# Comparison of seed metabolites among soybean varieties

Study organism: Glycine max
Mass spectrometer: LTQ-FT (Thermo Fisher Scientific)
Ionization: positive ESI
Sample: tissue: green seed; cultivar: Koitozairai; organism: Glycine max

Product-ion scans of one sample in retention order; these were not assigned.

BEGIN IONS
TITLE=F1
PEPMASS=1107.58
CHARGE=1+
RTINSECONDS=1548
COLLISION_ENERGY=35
313.52 16
363.27 22
421.36 100
439.19 43
457.16 17
553.38 16
579.38 18
588.77 30
597.18 30
615.21 47
616.15 21
632.99 16
667.07 89
668.21 68
729.40 28
749.50 17
764.41 18
765.22 55
782.75 15
796.64 17
810.69 35
819.37 18
880.94 14
943.36 16
945.18 22
948.75 30
975.48 25
980.46 26
992.77 26
1009.21 87
1047.49 16
1049.53 19
1076.59 29
1077.80 35
1078.78 80
1079.85 15
END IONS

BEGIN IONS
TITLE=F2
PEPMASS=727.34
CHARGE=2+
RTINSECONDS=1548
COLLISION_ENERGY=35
229.22 8
240.09 4
269.20 6
310.78 5
331.07 8
349.40 9
388.37 4
399.77 5
403.56 11
426.77 4
445.00 4
473.18 16
492.14 4
503.40 6
511.24 9
529.32 13
530.02 9
546.95 5
575.36 9
597.46 5
608.15 8
612.42 6
627.73 9
641.63 5
666.28 39
672.78 5
675.27 5
690.85 6
705.68 4
708.35 10
710.37 5
829.42 6
991.12 100
1122.99 42
1123.65 11
1230.34 4
END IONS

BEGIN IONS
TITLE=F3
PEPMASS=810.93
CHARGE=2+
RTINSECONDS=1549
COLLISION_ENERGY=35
308.13 3
665.89 10
666.57 9
671.48 3
679.84 37
680.54 32
681.45 3
722.36 6
723.14 11
728.15 7
736.64 100
737.59 19
788.21 21
788.99 4
792.95 7
793.62 7
994.50 4
1065.48 7
1066.63 7
1164.59 17
1165.70 14
1166.70 4
1221.63 9
1222.63 5
1223.69 3
END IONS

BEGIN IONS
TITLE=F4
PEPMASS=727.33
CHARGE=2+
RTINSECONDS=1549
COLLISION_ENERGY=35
210.97 7
255.20 3
268.78 3
331.03 25
349.31 3
398.82 3
407.49 6
417.52 3
431.47 3
455.10 3
461.09 4
511.27 5
512.67 3
547.66 5
548.59 3
551.34 4
552.94 7
556.61 7
565.14 4
575.48 9
593.42 3
609.66 5
613.47 5
631.09 3
649.04 14
664.11 6
667.22 4
673.88 5
691.68 3
694.35 3
783.71 3
798.17 4
961.21 4
991.14 100
992.16 5
1123.00 71
END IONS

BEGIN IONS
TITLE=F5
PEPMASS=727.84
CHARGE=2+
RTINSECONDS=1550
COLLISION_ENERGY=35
211.18 4
270.77 6
330.94 19
445.17 2
631.42 2
649.11 3
666.89 4
829.29 4
991.12 100
992.12 19
1104.82 2
1123.11 41
1124.19 7
END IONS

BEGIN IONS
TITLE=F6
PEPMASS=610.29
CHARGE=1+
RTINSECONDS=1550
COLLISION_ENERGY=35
174.20 2
195.13 15
236.25 8
365.15 14
366.35 7
368.29 10
381.36 2
395.36 3
396.54 15
397.28 100
398.24 27
399.42 3
404.20 2
413.43 3
434.30 2
436.12 14
437.22 2
448.27 93
449.28 20
450.39 3
577.33 22
578.44 8
591.26 3
592.33 3
END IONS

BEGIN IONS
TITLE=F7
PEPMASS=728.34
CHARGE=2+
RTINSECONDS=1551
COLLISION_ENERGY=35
210.97 2
271.00 3
330.90 14
332.17 4
646.24 2
649.03 3
829.21 5
990.45 9
991.17 100
992.20 30
1122.40 5
1123.04 62
1124.02 19
END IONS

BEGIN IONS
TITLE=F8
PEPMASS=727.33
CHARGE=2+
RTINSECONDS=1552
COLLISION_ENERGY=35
211.02 2
270.88 4
330.91 10
473.00 3
575.33 3
631.36 3
649.28 3
666.82 5
709.60 2
780.56 2
829.14 4
990.45 5
991.11 100
992.01 2
1123.11 64
END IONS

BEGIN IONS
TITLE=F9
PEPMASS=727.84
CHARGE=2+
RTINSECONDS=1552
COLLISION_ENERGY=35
270.76 4
330.85 14
666.91 3
991.07 100
992.25 8
1123.03 45
1124.09 5
END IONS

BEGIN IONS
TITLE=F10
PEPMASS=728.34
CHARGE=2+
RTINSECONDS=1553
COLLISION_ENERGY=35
270.79 4
330.88 17
829.22 2
990.55 7
991.16 100
992.19 24
1123.10 52
1124.27 12
END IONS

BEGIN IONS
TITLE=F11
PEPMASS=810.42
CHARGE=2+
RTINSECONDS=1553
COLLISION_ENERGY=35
308.28 4
456.29 2
666.12 15
667.12 4
680.08 54
681.10 12
722.52 12
723.39 6
727.71 5
728.86 3
736.69 100
737.75 16
780.44 3
788.10 18
789.06 5
792.87 2
793.62 9
994.55 5
1065.49 7
1066.55 4
1164.57 17
1165.59 14
1166.65 3
1221.66 10
1222.64 5
END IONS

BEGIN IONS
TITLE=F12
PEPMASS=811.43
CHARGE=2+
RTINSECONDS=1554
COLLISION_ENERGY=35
308.24 3
666.13 16
667.16 4
679.83 28
680.59 31
681.49 3
722.71 16
723.59 3
727.71 4
736.65 100
737.61 17
788.18 15
789.19 5
793.23 8
794.19 4
994.54 3
995.61 3
1065.57 8
1066.50 3
1164.54 16
1165.63 10
1166.58 3
1221.62 8
1222.61 5
1223.70 3
END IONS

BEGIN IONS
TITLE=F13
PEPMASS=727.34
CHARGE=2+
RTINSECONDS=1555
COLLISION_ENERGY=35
270.87 4
330.91 11
648.75 2
709.51 2
829.06 4
991.09 100
1123.04 49
END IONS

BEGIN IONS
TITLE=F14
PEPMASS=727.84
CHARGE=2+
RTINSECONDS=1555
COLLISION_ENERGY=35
210.99 2
270.74 7
330.83 18
649.38 3
829.28 3
991.04 100
992.20 4
1122.49 8
1123.10 53
END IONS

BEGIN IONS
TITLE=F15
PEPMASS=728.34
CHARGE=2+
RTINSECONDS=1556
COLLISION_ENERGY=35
211.04 2
270.83 4
330.99 13
649.06 3
829.10 3
991.09 100
992.13 16
1087.08 2
1123.03 46
1124.10 11
END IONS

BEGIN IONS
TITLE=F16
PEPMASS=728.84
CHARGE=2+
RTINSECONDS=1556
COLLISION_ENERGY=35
270.79 6
330.89 18
332.11 4
479.20 2
556.43 4
631.10 2
646.34 5
649.28 4
991.13 100
992.21 56
993.12 4
1123.04 47
1123.98 31
1124.80 3
END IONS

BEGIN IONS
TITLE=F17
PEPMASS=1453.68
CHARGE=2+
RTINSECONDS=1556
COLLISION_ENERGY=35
425.41 4
437.66 41
449.41 5
455.44 48
457.10 7
473.54 46
595.50 26
613.61 13
625.18 20
630.99 25
631.60 17
649.02 18
660.58 12
667.23 23
808.83 12
829.42 32
848.65 15
916.88 15
953.03 42
990.87 18
1129.25 36
1210.19 24
1290.11 12
1290.88 72
1363.21 6
1371.56 100
1570.27 10
1748.28 24
1914.08 14
END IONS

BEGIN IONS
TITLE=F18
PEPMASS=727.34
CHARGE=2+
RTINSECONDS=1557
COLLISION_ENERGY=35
271.00 3
331.01 15
437.15 2
455.53 3
473.40 3
546.84 2
556.11 9
613.78 2
631.35 4
637.29 2
648.90 5
829.30 11
953.08 2
991.04 100
991.89 4
997.63 2
1122.88 37
1123.54 13
1128.70 9
END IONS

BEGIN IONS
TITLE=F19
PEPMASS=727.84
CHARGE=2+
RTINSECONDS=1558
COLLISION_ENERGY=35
211.13 2
270.80 5
330.86 17
455.38 4
468.04 4
631.15 4
645.98 4
648.98 7
666.97 3
829.23 6
990.49 7
991.10 100
992.22 10
1087.00 3
1123.09 52
1124.24 5
1129.04 5
1129.96 2
END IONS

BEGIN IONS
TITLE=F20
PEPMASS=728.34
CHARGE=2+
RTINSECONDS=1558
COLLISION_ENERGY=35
211.04 2
270.91 6
330.72 17
331.79 2
455.17 2
459.21 4
468.08 5
546.82 2
556.11 5
646.25 4
648.91 3
649.94 4
667.16 2
829.18 8
830.18 3
953.11 2
961.16 2
991.11 100
992.24 21
1123.00 44
1124.23 11
1129.11 6
END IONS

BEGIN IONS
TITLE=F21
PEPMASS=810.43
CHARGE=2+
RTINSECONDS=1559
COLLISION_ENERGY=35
456.25 2
555.18 3
666.06 15
667.17 4
679.86 41
680.54 36
681.48 6
722.61 14
723.67 2
727.81 5
736.63 100
737.57 20
738.65 2
788.51 16
793.44 10
794.45 2
994.58 4
995.69 3
1065.56 8
1066.57 5
1164.56 16
1165.70 12
1166.70 4
1221.64 10
1222.65 7
END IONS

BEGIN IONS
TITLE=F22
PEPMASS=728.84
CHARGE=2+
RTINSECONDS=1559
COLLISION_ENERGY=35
211.03 5
270.91 12
330.29 5
330.99 28
332.10 6
454.06 3
455.24 8
468.47 7
555.62 4
556.29 10
557.39 4
564.84 3
565.97 6
569.16 4
645.84 14
646.70 7
649.11 10
650.27 6
666.09 3
667.13 3
763.11 3
829.09 16
829.99 5
831.44 4
935.44 3
953.49 5
954.63 3
991.11 100
992.19 75
993.21 13
1123.10 40
1124.01 24
1125.26 8
1128.79 8
1129.45 9
1130.31 6
END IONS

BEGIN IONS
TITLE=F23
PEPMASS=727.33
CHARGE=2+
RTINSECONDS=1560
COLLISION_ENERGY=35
211.05 6
270.76 5
330.69 16
331.36 4
373.50 3
437.44 7
455.33 9
463.08 4
468.04 12
473.22 5
476.88 4
488.59 3
548.70 4
572.91 4
587.12 3
597.56 3
631.20 5
632.10 3
646.36 3
648.93 10
666.92 10
811.13 3
829.21 21
830.24 3
917.24 3
934.91 5
952.94 9
961.38 4
972.91 4
991.10 100
992.16 9
1087.01 2
1123.03 44
1124.08 5
1128.89 16
1129.69 8
END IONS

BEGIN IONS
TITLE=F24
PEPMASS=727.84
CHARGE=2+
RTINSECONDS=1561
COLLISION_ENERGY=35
259.16 2
270.79 9
330.92 26
364.39 2
438.00 2
455.27 6
463.19 4
467.99 4
468.81 3
478.07 2
491.10 2
554.99 2
555.99 6
556.75 6
631.11 3
646.34 14
648.83 5
666.98 2
781.07 2
829.26 16
830.26 7
953.03 4
954.32 2
961.16 2
990.46 2
991.07 100
992.08 26
993.17 3
1087.08 4
1123.13 36
1124.08 8
1128.46 4
1129.19 12
1130.07 5
END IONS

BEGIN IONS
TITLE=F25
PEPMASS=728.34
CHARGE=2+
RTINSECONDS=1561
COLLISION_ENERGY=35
270.66 9
330.40 5
331.02 13
437.00 3
455.39 6
459.16 5
467.98 5
468.99 5
473.09 7
544.24 7
555.94 14
556.58 3
629.03 5
631.16 5
645.89 7
646.80 5
649.20 5
665.20 3
667.09 4
709.31 3
829.23 24
830.30 10
929.15 4
935.09 5
953.19 6
954.08 9
961.23 4
962.21 3
991.05 100
992.17 41
1087.03 6
1087.72 4
1123.06 30
1124.23 13
1128.96 18
1129.96 12
END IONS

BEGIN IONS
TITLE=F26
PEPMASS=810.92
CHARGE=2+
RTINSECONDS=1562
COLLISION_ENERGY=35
308.17 3
421.31 2
439.28 3
456.35 2
611.37 2
657.39 3
666.12 27
666.95 5
671.39 3
679.88 49
680.61 38
681.70 6
722.69 27
723.46 3
727.78 11
728.48 5
736.42 100
737.14 80
738.04 5
780.67 4
788.15 27
789.19 9
793.18 11
794.05 5
966.65 2
994.62 7
996.03 3
1065.56 11
1066.57 7
1136.94 3
1164.65 30
1165.60 20
1166.57 5
1221.75 13
1222.70 9
1223.62 4
END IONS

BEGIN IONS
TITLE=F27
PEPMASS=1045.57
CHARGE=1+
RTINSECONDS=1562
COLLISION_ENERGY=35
365.44 25
423.48 55
457.76 32
519.37 26
581.53 44
599.54 41
614.21 43
653.60 27
699.59 23
731.32 9
779.38 42
793.73 12
810.94 66
819.30 34
834.19 100
835.09 42
842.56 12
846.40 42
866.67 89
885.97 56
890.65 74
914.35 33
918.63 79
933.58 26
973.15 89
994.56 21
998.31 13
1008.35 34
1009.62 17
1010.66 8
END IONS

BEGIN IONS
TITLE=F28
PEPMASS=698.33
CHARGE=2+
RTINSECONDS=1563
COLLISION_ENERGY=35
229.38 7
262.35 4
287.32 3
289.22 3
321.16 4
323.48 4
361.13 3
385.21 5
420.84 5
440.20 5
500.84 7
516.75 10
553.90 14
592.49 5
602.53 3
621.40 9
634.35 8
644.63 3
652.14 4
662.29 3
678.81 4
681.52 5
682.66 5
798.70 3
799.93 3
813.32 7
814.45 4
818.97 21
845.01 3
975.15 100
976.19 14
979.71 5
1071.34 11
1072.06 4
1107.52 27
1191.83 3
END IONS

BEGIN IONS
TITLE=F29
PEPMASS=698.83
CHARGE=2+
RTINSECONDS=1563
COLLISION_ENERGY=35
211.24 5
229.27 6
259.11 3
289.04 12
420.95 14
439.47 11
457.65 4
518.41 9
527.52 7
553.94 6
562.60 4
584.14 3
607.90 4
615.00 5
615.95 4
617.71 4
632.47 8
633.30 5
634.02 4
650.74 5
679.57 5
680.42 4
681.63 7
810.98 5
813.32 10
814.45 11
819.02 5
829.49 5
946.67 4
974.95 100
976.11 34
1017.18 5
1052.29 4
1072.34 4
1106.91 8
1107.69 6
END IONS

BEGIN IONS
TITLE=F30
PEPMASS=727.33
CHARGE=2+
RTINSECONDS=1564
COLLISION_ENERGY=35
278.30 15
301.22 19
349.50 22
373.26 24
403.04 27
439.00 19
475.38 22
476.34 18
489.66 31
563.67 28
587.24 19
595.32 30
597.47 21
629.02 14
637.65 70
638.32 18
644.28 76
646.52 28
663.41 25
677.73 17
708.42 47
763.54 15
799.51 15
802.44 27
814.27 16
829.23 21
953.41 39
954.39 16
962.19 15
991.09 100
992.42 63
1012.42 18
1030.27 38
1123.23 100
1125.40 54
1129.10 37
END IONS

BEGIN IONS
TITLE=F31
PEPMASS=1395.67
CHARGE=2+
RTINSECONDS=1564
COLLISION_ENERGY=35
403.31 12
409.63 4
421.38 29
427.24 6
439.54 59
457.31 78
515.15 8
527.57 4
534.96 12
553.19 15
579.34 35
597.28 68
603.49 6
607.56 10
614.77 11
615.40 100
632.82 21
674.99 5
709.00 8
723.20 7
729.48 9
823.70 4
875.44 5
876.71 7
894.39 5
895.11 29
921.13 5
938.71 4
1035.46 5
1052.19 6
1214.76 6
1233.03 25
1312.83 5
1314.21 26
1814.81 31
1815.44 5
END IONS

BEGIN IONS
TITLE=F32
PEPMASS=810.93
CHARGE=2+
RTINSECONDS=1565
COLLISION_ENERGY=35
308.34 7
456.17 3
538.40 3
665.83 15
666.62 17
671.09 3
679.79 64
680.57 58
681.55 4
682.65 3
722.06 6
722.74 25
723.66 5
727.64 7
728.82 4
736.46 100
737.12 76
738.13 10
764.03 3
788.22 25
789.07 8
792.10 3
793.43 19
795.15 3
993.96 3
994.68 6
1065.54 9
1066.58 6
1067.42 4
1164.61 32
1165.63 21
1166.60 5
1167.50 3
1221.66 15
1222.68 14
1223.65 3
END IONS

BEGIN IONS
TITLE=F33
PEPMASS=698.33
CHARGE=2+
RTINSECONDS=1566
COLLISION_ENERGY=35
205.06 5
229.10 13
271.42 4
384.98 3
399.51 4
403.30 8
420.82 9
439.54 3
440.53 5
457.28 9
486.07 6
495.63 5
517.77 5
518.53 4
519.41 4
526.80 4
533.51 4
587.84 14
598.50 8
608.10 4
625.71 3
650.46 4
662.23 4
681.96 4
813.72 8
816.11 10
877.04 3
894.98 6
896.11 5
947.21 6
956.98 9
975.09 100
976.02 34
1071.35 4
1106.96 33
1107.93 4
END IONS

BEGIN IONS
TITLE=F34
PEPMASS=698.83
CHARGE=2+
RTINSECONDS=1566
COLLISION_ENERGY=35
229.16 3
263.47 2
267.31 2
288.98 3
331.11 4
402.70 2
403.38 3
421.06 4
439.09 3
518.17 5
527.63 4
565.45 2
581.35 3
615.04 4
616.98 2
632.83 7
667.71 2
680.28 2
809.78 4
812.86 12
814.18 5
877.60 5
912.45 3
974.97 100
976.13 21
1052.29 3
1054.38 3
1072.13 7
1107.17 28
1108.12 3
END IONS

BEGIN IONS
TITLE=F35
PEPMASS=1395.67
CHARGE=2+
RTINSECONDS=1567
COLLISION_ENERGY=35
409.53 6
419.45 4
421.45 41
422.83 4
431.52 9
439.44 17
441.61 7
457.40 45
479.38 4
571.64 5
579.42 12
581.60 5
597.38 42
598.58 5
615.33 100
623.39 6
633.07 30
709.08 6
711.42 4
729.72 4
811.31 13
841.38 10
877.09 8
895.10 19
920.73 4
974.77 9
1003.28 5
1017.50 6
1052.31 4
1069.39 5
1070.01 7
1233.18 28
1313.90 46
1315.03 14
1316.96 6
1815.06 7
END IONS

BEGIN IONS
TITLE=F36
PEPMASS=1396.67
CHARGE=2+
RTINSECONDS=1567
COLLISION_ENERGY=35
421.46 36
422.58 6
439.47 37
440.52 6
457.37 37
458.46 8
500.74 4
535.57 7
553.42 5
567.40 4
579.38 21
580.35 9
597.37 44
615.22 100
616.43 17
631.77 4
633.03 30
633.66 4
728.63 5
812.90 7
814.26 7
877.01 5
895.14 16
975.17 26
1056.42 4
1071.00 8
1214.59 5
1232.85 27
1233.87 17
1314.08 63
1315.28 11
1316.51 5
1652.82 5
1814.17 5
1814.93 13
1816.28 8
END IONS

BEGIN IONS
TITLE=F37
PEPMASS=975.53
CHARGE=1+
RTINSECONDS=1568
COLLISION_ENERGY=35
289.35 3
351.24 5
379.45 3
381.41 8
399.23 3
403.44 6
407.52 3
421.45 25
422.51 3
425.23 3
437.30 7
439.29 59
440.54 8
453.34 3
455.46 4
457.26 70
458.49 3
473.42 8
500.89 4
579.38 9
595.42 4
597.31 24
598.32 4
613.28 4
615.21 100
616.27 3
630.50 3
631.35 9
632.61 10
633.23 30
649.09 8
650.92 10
812.57 7
813.29 26
828.86 12
926.96 3
END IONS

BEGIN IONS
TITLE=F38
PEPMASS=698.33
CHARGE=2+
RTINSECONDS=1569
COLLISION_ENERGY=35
249.53 8
251.36 6
262.54 5
264.57 4
272.07 5
288.97 23
290.06 4
307.37 5
317.26 4
384.97 5
430.40 8
440.02 16
458.08 6
462.09 4
472.32 5
478.80 8
518.48 20
524.28 13
527.19 19
535.32 6
580.31 4
594.07 8
614.49 4
615.56 8
644.57 17
680.54 8
813.17 32
814.82 10
894.68 6
958.56 5
974.97 100
976.29 30
1070.72 9
1071.61 13
1106.91 37
1108.26 8
END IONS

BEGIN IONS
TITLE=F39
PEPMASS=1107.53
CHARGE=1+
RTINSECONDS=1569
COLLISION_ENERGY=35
560.28 3
570.25 5
587.16 6
588.16 6
605.17 6
701.21 5
718.37 2
719.32 6
736.12 7
818.28 3
904.46 2
913.35 2
930.31 7
932.31 11
948.37 3
958.31 100
959.34 9
976.26 46
977.37 5
1071.47 4
1089.43 27
1090.51 3
END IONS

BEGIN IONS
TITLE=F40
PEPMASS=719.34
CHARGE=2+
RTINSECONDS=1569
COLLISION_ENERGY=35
211.22 2
307.34 2
309.02 3
330.35 5
331.07 15
392.23 3
439.92 2
458.48 8
467.69 8
480.47 2
497.05 2
556.91 6
576.75 5
588.38 4
616.84 2
620.36 4
627.43 7
631.22 2
637.05 8
649.13 5
662.51 7
671.16 5
700.93 6
799.18 3
810.87 3
813.02 2
829.18 19
945.24 2
956.91 2
961.15 7
975.14 100
976.26 3
1013.51 7
1107.03 75
1107.96 3
1146.50 3
END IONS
